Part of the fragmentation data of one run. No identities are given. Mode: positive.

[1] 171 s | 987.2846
  138.0484 : 47
  147.0026 : 58
  162.0240 : 41
  181.0482 : 192
  253.0683 : 41
  307.1218 : 45
  318.1136 : 47
  322.1082 : 45
  341.0513 : 41
  343.0965 : 47
  344.1005 : 47
  409.2480 : 54
  417.1854 : 41
  421.1786 : 68
  422.2074 : 41
  430.1864 : 43
  469.2056 : 56
  472.1041 : 54
  499.1916 : 41
  500.1782 : 54
  502.3282 : 41
  503.1541 : 80
  505.1292 : 999
  506.1313 : 288
  507.1292 : 64
  519.1387 : 60
  529.2552 : 45
  598.1840 : 45

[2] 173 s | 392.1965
  109.0683 : 83
  113.9726 : 86
  122.0468 : 93
  123.0791 : 86
  131.0497 : 80
  137.0563 : 114
  142.9784 : 80
  160.0599 : 83
  164.0751 : 80
  167.0684 : 118
  172.0596 : 169
  173.0684 : 135
  188.0547 : 83
  189.0659 : 176
  200.0939 : 90
  205.1273 : 86
  219.1042 : 131
  221.0756 : 93
  242.1416 : 121
  260.1497 : 999
  261.1516 : 118
  263.1194 : 83
  299.0880 : 138
  317.1461 : 86
  319.1639 : 90
  348.1520 : 86
  377.3230 : 107
  392.1925 : 691

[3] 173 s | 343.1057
  97.0658 : 60
  105.0338 : 140
  105.0508 : 56
  105.0671 : 58
  107.0868 : 56
  110.0338 : 53
  120.0649 : 62
  125.0210 : 53
  137.0619 : 51
  138.0295 : 51
  153.0536 : 53
  155.0679 : 87
  163.0740 : 427
  164.0784 : 82
  181.0486 : 999
  182.0520 : 205
  194.0919 : 56
  199.0583 : 98
  213.0731 : 53
  263.2030 : 51
  267.1541 : 85
  291.1979 : 80
  311.1294 : 60
  325.0907 : 427
  326.0941 : 136
  327.0985 : 67
  341.1942 : 60
  343.1080 : 122

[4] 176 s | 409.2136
  105.0692 : 65
  111.0162 : 74
  114.0277 : 62
  129.0249 : 59
  131.0344 : 78
  132.9524 : 62
  134.0413 : 62
  137.0562 : 74
  140.0457 : 62
  147.0266 : 68
  157.0549 : 68
  161.0534 : 65
  169.0632 : 68
  185.1133 : 62
  193.0766 : 90
  201.0795 : 68
  217.0530 : 62
  247.0859 : 999
  248.0841 : 112
  249.1135 : 109
  265.0926 : 276
  288.1021 : 68
  305.0763 : 84
  325.1410 : 62
  357.1414 : 62
  363.1525 : 65
  363.2072 : 71
  389.0434 : 74

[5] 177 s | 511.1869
  110.0401 : 45
  121.0976 : 31
  144.0741 : 32
  181.0469 : 279
  182.0505 : 31
  193.0880 : 31
  234.0262 : 35
  249.1553 : 31
  267.1559 : 999
  268.1593 : 156
  269.1530 : 44
  296.1555 : 32
  325.0826 : 39
  343.1003 : 75
  421.6763 : 31

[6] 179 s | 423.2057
  105.0346 : 106
  107.0491 : 176
  121.0691 : 99
  122.0367 : 106
  123.0453 : 240
  130.0760 : 145
  133.0670 : 88
  137.0588 : 124
  151.0352 : 106
  158.0750 : 88
  161.0560 : 117
  163.0743 : 261
  165.0570 : 92
  167.0681 : 999
  179.0701 : 169
  181.1369 : 95
  193.0829 : 254
  227.0902 : 88
  233.1145 : 155
  234.1238 : 109
  237.1102 : 131
  251.1277 : 88
  286.1185 : 106
  291.0981 : 201
  323.1291 : 117
  355.1583 : 378
  387.1770 : 134
  423.2006 : 109

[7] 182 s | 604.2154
  131.0838 : 62
  137.0589 : 92
  181.0498 : 68
  182.9798 : 62
  197.0799 : 136
  207.1453 : 57
  221.1080 : 57
  239.0757 : 87
  265.1031 : 62
  278.1334 : 57
  295.0922 : 68
  297.0592 : 60
  331.1160 : 114
  337.1008 : 98
  351.2227 : 65
  359.0947 : 57
  361.1207 : 57
  401.1562 : 84
  440.1331 : 81
  476.1210 : 57
  519.6650 : 60
  519.7023 : 68
  520.1556 : 57
  520.3143 : 60
  521.1697 : 71
  594.7893 : 65
  602.5141 : 65
  604.2084 : 999

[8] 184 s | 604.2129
  153.0177 : 39
  153.0536 : 45
  171.0291 : 37
  173.0582 : 49
  191.0402 : 57
  205.0818 : 60
  209.0483 : 187
  210.0526 : 37
  217.0860 : 33
  227.0576 : 481
  228.0625 : 59
  235.0975 : 30
  245.0680 : 439
  246.0701 : 70
  263.0785 : 239
  264.0830 : 52
  265.1009 : 42
  401.1565 : 38
  415.1627 : 999
  416.1676 : 193
  417.1676 : 56
  433.1707 : 51

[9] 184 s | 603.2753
  105.0712 : 32
  121.0603 : 32
  171.0315 : 41
  189.0448 : 49
  191.0406 : 61
  209.0442 : 200
  221.1257 : 37
  227.0575 : 397
  231.0470 : 32
  245.0684 : 424
  246.0701 : 63
  263.0785 : 271
  263.1568 : 50
  264.0828 : 49
  265.1063 : 53
  281.0988 : 49
  343.1854 : 32
  365.1366 : 38
  393.1821 : 34
  396.0786 : 36
  415.1626 : 999
  416.1676 : 274
  417.1524 : 41
  418.1786 : 65
  433.1721 : 49
  434.1826 : 65
  566.3267 : 33
  595.7012 : 33

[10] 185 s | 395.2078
  103.0553 : 42
  109.0652 : 45
  127.0745 : 45
  143.9547 : 47
  177.1083 : 51
  177.1269 : 45
  185.1070 : 45
  214.0290 : 42
  214.1163 : 68
  233.1137 : 47
  235.1278 : 45
  251.1331 : 40
  267.0164 : 49
  279.1722 : 57
  299.1326 : 42
  302.1870 : 44
  303.1347 : 44
  305.1526 : 40
  312.1101 : 49
  316.0670 : 51
  329.1108 : 47
  370.1646 : 49
  375.2091 : 55
  380.2313 : 42
  382.3471 : 44
  393.1363 : 45
  393.1805 : 93
  395.2036 : 999

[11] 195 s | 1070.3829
  140.0472 : 84
  142.1286 : 80
  178.0649 : 97
  181.0166 : 84
  181.0481 : 999
  182.0508 : 164
  185.0806 : 369
  225.1262 : 77
  291.0796 : 94
  343.1010 : 476
  426.2204 : 80
  440.2651 : 87
  511.1628 : 84
  527.1740 : 583
  528.1796 : 208
  529.1819 : 184
  544.2020 : 359
  545.2155 : 148
  546.1511 : 174
  549.1583 : 660
  550.1645 : 168
  686.7279 : 77
  751.1240 : 94
  873.3190 : 80
  962.2485 : 74
  1054.3010 : 87
  1055.5021 : 77
  1067.5851 : 77

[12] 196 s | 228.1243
  102.0146 : 54
  105.0325 : 404
  106.0378 : 82
  109.0982 : 84
  113.9620 : 54
  133.0052 : 54
  135.0838 : 54
  138.0974 : 64
  149.0589 : 999
  149.1024 : 49
  149.1326 : 41
  150.0608 : 148
  159.9655 : 54
  163.0277 : 54
  163.9403 : 56
  180.0176 : 54
  181.0327 : 51
  181.9499 : 49
  197.0155 : 36
  205.0363 : 56
  207.0454 : 54
  209.1678 : 56
  210.1504 : 54
  211.0952 : 120
  212.1051 : 66
  226.0400 : 51

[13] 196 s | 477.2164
  151.0361 : 47
  167.0839 : 51
  181.0604 : 64
  191.0827 : 49
  195.0793 : 163
  197.0614 : 80
  199.0727 : 184
  200.0880 : 51
  211.0734 : 161
  212.0834 : 57
  218.1146 : 68
  219.0828 : 83
  223.0721 : 135
  224.0758 : 72
  228.0950 : 72
  233.0942 : 55
  237.0899 : 121
  251.1075 : 89
  267.1549 : 66
  275.1540 : 64
  279.1365 : 743
  280.1405 : 176
  281.1410 : 55
  297.1472 : 999
  298.1493 : 300
  315.1598 : 136
  363.1599 : 55
  405.1577 : 49

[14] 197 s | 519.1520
  98.0595 : 77
  129.1041 : 104
  151.0165 : 104
  163.0681 : 85
  170.1065 : 120
  185.0889 : 81
  191.0901 : 96
  232.8031 : 100
  244.0878 : 81
  281.1322 : 85
  291.1810 : 81
  304.8192 : 81
  309.1698 : 81
  326.1957 : 100
  337.1019 : 112
  338.1127 : 89
  344.0942 : 89
  354.1387 : 89
  402.1277 : 96
  425.1821 : 108
  428.0987 : 89
  467.2004 : 127
  481.3672 : 89
  499.2149 : 81
  504.2634 : 81
  508.7109 : 89
  512.0077 : 96
  519.1461 : 999

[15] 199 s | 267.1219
  86.0300 : 329
  90.8762 : 263
  109.0995 : 250
  111.0769 : 263
  125.0943 : 276
  129.0544 : 263
  131.0291 : 263
  149.0974 : 302
  171.1124 : 237
  173.0963 : 250
  181.1153 : 289
  189.0808 : 250
  193.8178 : 263
  194.0947 : 263
  195.1181 : 289
  209.0049 : 250
  232.1119 : 250
  233.1156 : 250
  245.0348 : 289
  247.0850 : 250
  249.1124 : 263
  249.1438 : 408
  250.1949 : 342
  251.1896 : 263
  265.0544 : 316
  265.1400 : 999
  265.2260 : 250

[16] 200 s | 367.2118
  119.0865 : 87
  135.0790 : 83
  166.0802 : 83
  179.1071 : 79
  181.0779 : 79
  185.1132 : 142
  206.0393 : 87
  215.1881 : 83
  223.0799 : 83
  243.1004 : 87
  245.0205 : 83
  246.8475 : 83
  249.0892 : 83
  251.1211 : 505
  273.1523 : 91
  291.1536 : 182
  293.1327 : 103
  298.0880 : 91
  308.1431 : 87
  309.1633 : 213
  310.1776 : 130
  318.1096 : 87
  322.1649 : 99
  349.1815 : 134
  365.1371 : 959
  365.1917 : 395
  365.2231 : 221
  367.2074 : 999

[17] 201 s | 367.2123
  121.0363 : 77
  122.0401 : 97
  123.0834 : 101
  143.0520 : 105
  165.1259 : 77
  165.9675 : 77
  199.0788 : 89
  245.1015 : 97
  251.1251 : 699
  252.1228 : 142
  267.1106 : 97
  267.1594 : 93
  277.0700 : 77
  283.0355 : 85
  291.1484 : 154
  292.1521 : 77
  293.1320 : 125
  295.1331 : 81
  309.1607 : 113
  332.2344 : 77
  341.1538 : 93
  349.1950 : 109
  350.2130 : 170
  351.2396 : 85
  365.1331 : 999
  365.1906 : 287
  365.2302 : 182
  367.2076 : 498

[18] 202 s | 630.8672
  193.1018 : 69
  226.1176 : 101
  249.1490 : 69
  253.1568 : 69
  298.1741 : 81
  300.2031 : 69
  351.1915 : 89
  365.1361 : 89
  393.2074 : 131
  437.2331 : 128
  481.2598 : 78
  526.2877 : 72
  556.9461 : 81
  608.3064 : 72
  611.3612 : 122
  611.8616 : 72
  619.8702 : 304
  620.3641 : 164
  622.3503 : 203
  622.8489 : 289
  623.3337 : 95
  623.3491 : 83
  623.8385 : 78
  628.2714 : 78
  628.3791 : 698
  628.8862 : 504
  629.2512 : 78
  630.8583 : 999

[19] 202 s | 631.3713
  103.0392 : 254
  125.0589 : 301
  179.0718 : 245
  189.1291 : 245
  269.1250 : 236
  334.2016 : 236
  340.0899 : 245
  350.2097 : 226
  393.2134 : 254
  427.1237 : 236
  432.2546 : 292
  440.2566 : 236
  444.2454 : 245
  481.2533 : 339
  505.2654 : 311
  513.9894 : 311
  514.2960 : 226
  608.3162 : 245
  611.3553 : 254
  619.8656 : 848
  620.8679 : 245
  622.3411 : 829
  622.8397 : 311
  623.3541 : 509
  628.3825 : 669
  628.8874 : 970
  629.3869 : 424
  631.3678 : 999

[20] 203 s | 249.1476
  109.1008 : 740
  128.0649 : 344
  135.0756 : 396
  143.0997 : 344
  146.0712 : 999
  151.0777 : 396
  163.1418 : 396
  167.0734 : 344
  176.0859 : 413
  185.0592 : 327
  187.0755 : 568
  191.0600 : 413
  191.1063 : 362
  192.0785 : 413
  193.1045 : 379
  194.9767 : 362
  201.0361 : 344
  201.0841 : 327
  211.0235 : 362
  212.0385 : 327
  215.1284 : 362
  218.0912 : 379
  230.0660 : 344
  231.1378 : 344
  232.0683 : 224
  247.0946 : 482
  247.1275 : 293

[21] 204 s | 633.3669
  107.0533 : 81
  127.1082 : 78
  157.0842 : 94
  191.0957 : 78
  207.1397 : 107
  259.1036 : 78
  279.1284 : 97
  280.1375 : 123
  307.1879 : 84
  315.1503 : 117
  333.1266 : 78
  337.0997 : 114
  365.1425 : 110
  381.2158 : 94
  393.2003 : 107
  412.2295 : 81
  499.0004 : 104
  521.9394 : 78
  537.2883 : 88
  541.2694 : 88
  564.8329 : 81
  572.8323 : 78
  597.2699 : 78
  611.8568 : 110
  622.3457 : 152
  623.3492 : 78
  630.8647 : 292
  633.3649 : 999

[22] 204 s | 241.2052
  99.0741 : 11
  107.0821 : 11
  109.1023 : 12
  123.1137 : 31
  127.1105 : 11
  137.0560 : 10
  141.1278 : 10
  143.1077 : 16
  149.0927 : 11
  155.0402 : 10
  181.0924 : 13
  185.1121 : 11
  193.0990 : 10
  200.2055 : 12
  207.1359 : 32
  209.1525 : 20
  218.0954 : 13
  221.1181 : 14
  223.0755 : 15
  223.1293 : 27
  224.1369 : 12
  225.1536 : 11
  226.2217 : 12
  229.0931 : 12
  234.1248 : 15
  235.1206 : 12
  239.1260 : 17
  241.2031 : 999

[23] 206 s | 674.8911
  125.0657 : 84
  133.0850 : 220
  170.1172 : 87
  194.1283 : 84
  231.0353 : 84
  245.0490 : 84
  299.1709 : 84
  309.1672 : 87
  313.1606 : 217
  314.1643 : 157
  346.1040 : 87
  349.1821 : 100
  381.1808 : 117
  385.1753 : 117
  387.1718 : 100
  389.1734 : 110
  403.0738 : 90
  437.2301 : 84
  481.2564 : 140
  525.2932 : 94
  663.8895 : 408
  664.3948 : 124
  664.8961 : 90
  666.3661 : 94
  666.8737 : 307
  672.4111 : 712
  672.9135 : 451
  674.8872 : 999

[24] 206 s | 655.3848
  118.0736 : 125
  133.0874 : 230
  149.0952 : 105
  165.0930 : 159
  207.1371 : 96
  231.1381 : 105
  259.0943 : 105
  268.0868 : 100
  275.0851 : 155
  310.8439 : 125
  313.1618 : 999
  315.6894 : 121
  341.2021 : 100
  364.1564 : 105
  365.1069 : 100
  365.1938 : 259
  367.1764 : 234
  367.2099 : 196
  495.6845 : 105
  512.1796 : 109
  602.8470 : 109
  619.1378 : 100
  652.0766 : 105
  652.8688 : 276
  653.3231 : 201
  653.3756 : 213
  653.8729 : 188
  655.3757 : 840

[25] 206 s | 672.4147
  133.0855 : 530
  147.1209 : 226
  181.0474 : 391
  195.1157 : 304
  207.1199 : 235
  231.1018 : 209
  233.1313 : 200
  313.1600 : 712
  315.1659 : 200
  329.8764 : 200
  344.0988 : 209
  345.0970 : 243
  362.8878 : 200
  381.1846 : 261
  381.1919 : 374
  382.1915 : 295
  383.2001 : 408
  393.2059 : 321
  419.2291 : 261
  437.2171 : 278
  453.1995 : 321
  481.2567 : 269
  663.8925 : 608
  666.3813 : 339
  666.8746 : 330
  667.3770 : 261
  669.1798 : 235
  672.4046 : 999

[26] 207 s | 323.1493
  98.0616 : 415
  105.0816 : 641
  110.0861 : 396
  118.0800 : 509
  119.0846 : 396
  125.0946 : 641
  135.0816 : 509
  140.1165 : 377
  145.0998 : 434
  152.0815 : 528
  168.0773 : 377
  181.1237 : 396
  185.1325 : 396
  205.0706 : 434
  207.0255 : 452
  236.1004 : 377
  257.0884 : 358
  267.2638 : 358
  271.0769 : 415
  278.1106 : 471
  278.1736 : 358
  285.0498 : 358
  285.2768 : 999
  291.1035 : 415
  303.0785 : 358
  303.2148 : 396
  305.1758 : 377
  321.1660 : 679

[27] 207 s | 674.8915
  105.0714 : 300
  107.0493 : 300
  133.0862 : 612
  141.0996 : 350
  151.0803 : 325
  177.1137 : 537
  212.1082 : 300
  264.1624 : 325
  265.1586 : 399
  293.8269 : 325
  312.1562 : 350
  313.1562 : 924
  332.1516 : 312
  345.1577 : 325
  381.1840 : 312
  383.2050 : 387
  395.7549 : 362
  481.2484 : 412
  522.6306 : 375
  525.2892 : 399
  633.8726 : 550
  652.3470 : 375
  663.8950 : 749
  665.9077 : 337
  667.3778 : 375
  672.4072 : 699
  672.9130 : 999
  673.1951 : 312

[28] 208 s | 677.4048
  101.0570 : 80
  105.0734 : 86
  107.0903 : 83
  112.0493 : 74
  131.0775 : 80
  133.0835 : 267
  155.0728 : 74
  167.0856 : 77
  169.0943 : 74
  181.0502 : 267
  182.0531 : 227
  183.0536 : 105
  195.0898 : 74
  325.0861 : 83
  331.1518 : 117
  337.1006 : 132
  365.1369 : 135
  385.1945 : 80
  475.9522 : 89
  485.7177 : 83
  533.2924 : 86
  545.3152 : 77
  613.3347 : 111
  666.8602 : 117
  674.8790 : 353
  675.3898 : 163
  675.8651 : 105
  677.3948 : 999

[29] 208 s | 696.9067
  105.0673 : 184
  133.0835 : 278
  162.0720 : 87
  177.1296 : 90
  201.1180 : 94
  225.0755 : 97
  265.1098 : 87
  273.1856 : 87
  289.1844 : 132
  305.1545 : 94
  350.1805 : 111
  365.1316 : 132
  393.2108 : 111
  401.0921 : 87
  437.2369 : 97
  484.2610 : 90
  656.3986 : 104
  677.3954 : 111
  685.8981 : 160
  686.4034 : 139
  686.4176 : 114
  686.9077 : 101
  687.3923 : 111
  688.3868 : 180
  688.8840 : 191
  694.4240 : 656
  694.9200 : 302
  696.8976 : 999

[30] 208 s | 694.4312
  129.0523 : 124
  133.0874 : 268
  143.0783 : 124
  161.1167 : 139
  184.1031 : 129
  203.1163 : 129
  204.1149 : 129
  219.1348 : 134
  221.1289 : 165
  232.1425 : 124
  243.1385 : 129
  279.1440 : 134
  297.1109 : 185
  299.1741 : 129
  338.1715 : 134
  349.1895 : 149
  351.1768 : 160
  351.2159 : 144
  393.2124 : 149
  397.4373 : 139
  481.2571 : 160
  547.8112 : 165
  569.3163 : 155
  685.9133 : 165
  686.4163 : 293
  688.3750 : 309
  689.8784 : 175
  694.4228 : 999

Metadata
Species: Homo sapiens
Mass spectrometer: maXis
Material: skin swab
Title: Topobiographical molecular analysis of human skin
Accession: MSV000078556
